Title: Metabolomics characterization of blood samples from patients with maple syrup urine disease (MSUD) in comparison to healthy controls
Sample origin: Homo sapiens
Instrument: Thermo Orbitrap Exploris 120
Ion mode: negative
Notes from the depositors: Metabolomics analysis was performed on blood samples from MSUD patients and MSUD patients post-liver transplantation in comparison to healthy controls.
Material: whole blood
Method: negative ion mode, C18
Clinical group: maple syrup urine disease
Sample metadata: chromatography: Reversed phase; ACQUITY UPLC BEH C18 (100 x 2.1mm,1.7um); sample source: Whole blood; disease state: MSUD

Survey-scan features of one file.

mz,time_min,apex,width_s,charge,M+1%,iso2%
126.9646,2.55,9.4e5,12,-,-,-
537.4890,2.55,5.3e6,3,1,37,8
363.2517,2.55,2.0e6,3,1,20,-
355.1582,2.55,1.0e6,2,-,-,-
281.2485,2.55,1.7e8,4,1,20,2
563.5046,2.55,1.9e6,2,1,43,-
213.0153,2.55,1.7e6,28,1,10,-
387.2731,2.55,1.0e6,5,1,27,-
864.5763,2.56,1.1e6,8,1,55,18
307.2643,2.57,2.1e6,4,1,22,-
80.9168,2.57,9.7e5,3,-,-,-
582.3778,2.58,7.9e6,3,1,28,5
568.3621,2.58,1.6e6,3,1,35,7
89.0244,2.58,1.2e6,2,-,-,-
145.9630,2.59,3.0e6,9,-,-,-
480.3097,2.59,3.0e6,4,1,29,6
141.0169,2.59,3.6e6,8,-,-,-
255.2257,2.59,1.2e6,2,-,-,-
105.0172,2.60,1.1e6,12,-,-,-
130.9442,2.61,2.8e6,12,-,-,-
459.3270,2.62,2.2e6,6,1,41,-
126.9646,2.64,9.4e5,66,-,-,-
89.0244,2.64,1.3e6,7,-,-,-
595.4946,2.64,8.3e5,7,1,41,-
269.2486,2.66,3.5e6,4,1,19,-
819.5952,2.66,3.6e6,14,1,27,6
580.3394,2.67,1.1e6,3,1,35,7
818.5916,2.68,7.6e6,13,-,-,-
804.5761,2.68,1.6e6,13,1,48,-
464.3148,2.68,1.5e6,4,1,22,3
346.1772,2.68,1.2e6,3,1,19,-
564.3443,2.68,7.3e6,3,1,33,7
834.5291,2.69,1.2e6,8,1,52,-
80.9168,2.71,8.3e5,4,-,-,-
89.0244,2.75,1.3e6,5,-,-,-
80.9168,2.76,8.2e5,3,-,-,-
141.0169,2.78,3.8e6,6,-,-,-
846.6208,2.78,1.3e6,16,-,-,-
567.5359,2.79,5.1e6,3,1,41,10
365.2673,2.79,2.6e6,4,1,20,3
742.5394,2.79,2.0e6,15,1,48,-
309.2800,2.79,2.0e6,4,1,23,-
389.2888,2.79,1.5e6,5,1,19,-
345.2818,2.79,1.2e6,4,-,-,-
329.2698,2.79,1.2e6,4,1,24,-
70.8162,2.79,8.6e5,4,-,-,-
283.2640,2.79,2.5e8,4,1,20,2
145.9630,2.80,3.2e6,5,-,-,-
158.9391,2.80,8.4e5,15,-,-,-
213.0153,2.80,1.4e6,33,-,-,-
80.9168,2.80,9.3e5,4,-,-,-
844.6073,2.81,6.5e6,12,1,53,-
100.9336,2.81,2.6e6,2,-,-,-
417.3222,2.81,9.1e5,4,1,32,-
100.9337,2.82,2.0e6,2,-,-,-
716.5237,2.83,4.5e6,11,1,39,10
830.5918,2.83,1.5e6,13,-,-,-
145.9630,2.85,2.9e6,3,-,-,-
866.5917,2.85,9.7e5,10,1,56,-
840.5760,2.86,6.9e6,8,1,49,15
826.5605,2.86,1.4e6,8,1,54,-
141.0169,2.86,3.5e6,2,-,-,-
885.5499,2.87,3.7e6,8,1,51,17
80.9168,2.89,8.2e5,9,-,-,-
747.5660,2.91,9.8e5,8,1,50,-
465.3045,2.92,3.1e6,4,1,28,4
788.5448,2.92,1.6e6,13,1,48,-
141.0169,2.93,3.5e6,1,-,-,-
145.9630,2.93,2.8e6,1,-,-,-
764.5237,2.94,2.0e6,9,1,45,-
776.5607,2.94,9.6e5,14,1,51,-
100.9336,2.95,3.0e6,8,-,-,-
738.5081,2.96,3.9e6,8,1,48,12
78.9189,2.96,8.2e5,11,-,-,-
145.9630,2.98,2.8e6,3,-,-,-
836.5446,3.00,1.3e6,8,-,-,-
145.9630,3.00,2.6e6,2,-,-,-
141.0169,3.00,3.7e6,5,-,-,-
810.5286,3.01,1.5e7,8,1,47,13
854.4977,3.01,9.4e5,4,1,54,19
100.9336,3.02,3.5e6,24,-,-,-
145.9630,3.03,2.9e6,2,-,-,-
750.5444,3.03,4.3e6,13,1,48,-
141.0169,3.04,3.7e6,1,-,-,-
790.5608,3.05,9.7e5,8,1,47,-
145.9630,3.07,2.8e6,2,-,-,-
80.9168,3.09,8.3e5,6,-,-,-
505.3752,3.09,1.4e6,53,1,30,-
141.0169,3.10,4.0e6,3,-,-,-
145.9630,3.11,2.8e6,3,-,-,-
311.2957,3.12,3.3e6,4,1,21,-
816.5755,3.15,2.3e7,9,1,49,13
802.5604,3.15,4.2e6,9,1,47,-
90.7312,3.15,1.2e6,9,-,-,-
145.9630,3.16,2.9e6,9,-,-,-
740.5239,3.20,2.7e6,9,1,45,-
405.3042,3.21,2.2e6,81,-,-,-
714.5081,3.23,3.4e6,9,1,42,-
141.0169,3.25,4.3e6,9,-,-,-
748.5288,3.26,2.7e6,11,-,-,-
